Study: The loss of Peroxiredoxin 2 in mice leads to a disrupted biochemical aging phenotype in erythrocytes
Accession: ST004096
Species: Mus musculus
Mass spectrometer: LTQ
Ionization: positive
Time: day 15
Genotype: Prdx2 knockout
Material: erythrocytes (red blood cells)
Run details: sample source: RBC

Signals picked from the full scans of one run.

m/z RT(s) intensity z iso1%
745.7 335 2.8e4 - -
494.3 335 1.9e4 - -
815.6 335 1.7e4 - -
411.9 336 5.8e4 - -
695.0 336 4.1e4 - -
556.3 336 3.4e4 - -
679.6 336 3.2e4 - -
158.2 336 1.3e4 - -
751.7 336 1.2e4 - -
248.2 336 1.1e4 - -
650.4 336 6.7e4 - -
706.5 336 4.2e4 1 69
233.2 336 1.4e4 - -
767.6 337 4.1e4 - -
731.4 337 5.6e4 - -
792.9 337 5.1e4 - -
170.2 337 1.6e4 - -
236.1 337 1.4e4 - -
658.4 337 1.3e4 - -
802.2 337 1.3e4 - -
146.3 337 8.4e3 - -
145.2 337 7.7e3 - -
404.2 337 2.8e4 - -
708.6 337 2.3e4 - -
714.7 337 1.4e4 - -
799.4 337 1.4e4 - -
144.2 337 7.0e3 - -
765.3 338 4.2e4 - -
729.7 338 2.9e4 1 74
614.4 338 2.0e4 - -
478.6 338 1.2e4 - -
487.4 338 1.1e4 - -
479.6 338 7.4e3 - -
894.2 338 5.0e4 - -
891.5 338 4.4e4 - -
468.3 338 2.0e4 - -
568.4 338 1.6e4 - -
526.4 338 1.3e4 - -
536.2 338 8.9e3 - -
914.5 338 8.6e3 - -
700.5 338 8.4e3 - -
692.3 339 3.5e4 1 70
512.2 339 2.1e4 - -
877.0 339 1.8e4 - -
438.3 339 4.0e4 - -
702.8 339 3.9e4 - -
511.7 339 2.9e4 - -
256.3 339 2.5e4 - -
881.5 339 1.5e4 - -
709.2 339 1.3e4 - -
444.3 339 1.3e4 - -
105.1 339 9.6e3 - -
737.5 339 5.8e4 1 42
743.8 339 2.6e4 - -
443.4 339 2.2e4 - -
542.3 339 2.1e4 - -
288.0 339 1.6e4 - -
432.2 339 1.6e4 - -
235.1 339 1.6e4 - -
287.0 339 1.5e4 - -
787.4 339 1.5e4 - -
520.3 339 1.3e4 - -
747.9 339 1.3e4 - -
539.4 339 1.2e4 - -
452.4 339 1.1e4 - -
454.1 340 5.1e4 - -
477.9 340 4.0e4 - -
350.3 340 3.6e4 - -
850.4 340 3.6e4 1 68
755.0 340 3.3e4 - -
306.1 340 3.1e4 - -
351.2 340 2.2e4 - -
831.4 340 2.2e4 - -
502.1 340 2.1e4 - -
874.5 340 1.7e4 1 51
133.1 340 1.7e4 - -
789.2 340 1.7e4 - -
163.2 340 1.7e4 - -
193.2 340 1.6e4 - -
530.0 340 1.5e4 - -
696.4 340 1.2e4 - -
906.4 340 9.6e3 - -
561.4 340 8.1e3 - -
137.1 340 7.9e3 - -
679.5 340 3.7e4 - -
753.9 340 3.3e4 - -
363.2 340 3.0e4 - -
434.3 340 2.9e4 - -
377.3 340 2.8e4 - -
342.2 340 2.6e4 - -
313.3 340 2.5e4 - -
378.4 340 2.5e4 - -
328.3 340 2.2e4 - -
433.4 340 2.1e4 - -
308.2 340 1.9e4 - -
663.5 340 1.9e4 - -
298.3 340 1.8e4 - -
322.4 340 1.8e4 - -
274.2 340 1.7e4 - -
674.0 340 1.5e4 - -
662.4 340 1.4e4 - -
849.4 340 1.4e4 - -
877.5 340 1.4e4 - -
424.3 340 1.2e4 - -
266.2 340 1.2e4 - -
309.3 340 1.2e4 - -
866.1 340 1.0e4 - -
647.4 341 5.0e4 - -
818.2 341 4.2e4 - -
362.1 341 4.1e4 - -
390.5 341 4.1e4 - -
435.2 341 3.8e4 - -
492.1 341 3.3e4 1 47
724.8 341 3.2e4 - -
323.4 341 3.2e4 - -
337.4 341 3.0e4 - -
345.3 341 2.7e4 - -
312.5 341 2.7e4 - -
671.3 341 2.7e4 1 58
376.2 341 2.5e4 - -
341.3 341 2.4e4 - -
366.2 341 2.3e4 - -
722.5 341 2.3e4 - -
652.5 341 2.2e4 - -
853.5 341 2.1e4 - -
373.2 341 2.1e4 - -
297.3 341 2.0e4 - -
244.2 341 1.9e4 - -
803.7 341 1.9e4 - -
741.2 341 1.8e4 1 70
258.2 341 1.8e4 - -
295.3 341 1.6e4 - -
380.3 341 1.6e4 - -
348.2 341 1.5e4 - -
543.3 341 1.5e4 - -
465.5 341 1.5e4 - -
228.2 341 1.3e4 - -
904.1 341 1.3e4 - -
469.3 341 1.2e4 - -
746.3 341 1.2e4 - -
451.1 341 1.1e4 - -
631.8 341 1.1e4 - -
656.3 341 1.1e4 - -
127.2 341 1.1e4 - -
588.5 341 1.0e4 - -
892.1 341 1.0e4 - -
267.4 341 9.7e3 - -
573.4 341 9.4e3 - -
558.4 341 9.2e3 - -
282.3 341 5.9e4 - -
413.3 341 4.6e4 - -
436.2 341 3.8e4 - -
678.5 341 3.0e4 - -
372.3 341 2.8e4 - -
339.3 341 2.5e4 - -
283.2 341 2.5e4 - -
327.3 341 2.4e4 - -
358.1 341 2.2e4 - -
826.5 341 2.2e4 - -
490.2 341 2.1e4 - -
335.3 341 2.1e4 - -
304.2 341 2.1e4 - -
664.4 341 1.8e4 - -
220.1 341 1.6e4 - -
912.5 341 1.5e4 - -
319.3 341 1.5e4 - -
504.3 341 1.4e4 - -
586.4 341 1.3e4 - -
910.3 341 1.3e4 - -
499.6 341 1.2e4 - -
447.5 341 1.2e4 - -
452.0 341 1.1e4 - -
691.5 341 1.0e4 - -
263.3 341 8.2e3 - -
854.4 341 5.9e4 1 87
712.6 341 3.9e4 1 43
698.3 341 3.1e4 - -
371.5 341 2.4e4 - -
427.3 341 2.1e4 - -
281.3 341 2.0e4 - -
852.5 341 1.9e4 - -
533.4 341 1.7e4 - -
878.6 341 1.6e4 - -
862.5 341 1.6e4 - -
870.6 341 1.2e4 - -
693.7 341 1.2e4 - -
919.6 341 1.2e4 - -
418.4 342 6.1e4 - -
411.9 342 6.0e4 - -
676.4 342 5.8e4 1 50
361.4 342 4.3e4 - -
648.3 342 4.1e4 1 44
766.3 342 3.9e4 - -
860.3 342 3.6e4 - -
671.7 342 2.8e4 1 55
532.5 342 2.3e4 - -
727.5 342 2.1e4 - -
587.6 342 1.9e4 - -
848.4 342 1.8e4 - -
665.3 342 1.8e4 - -
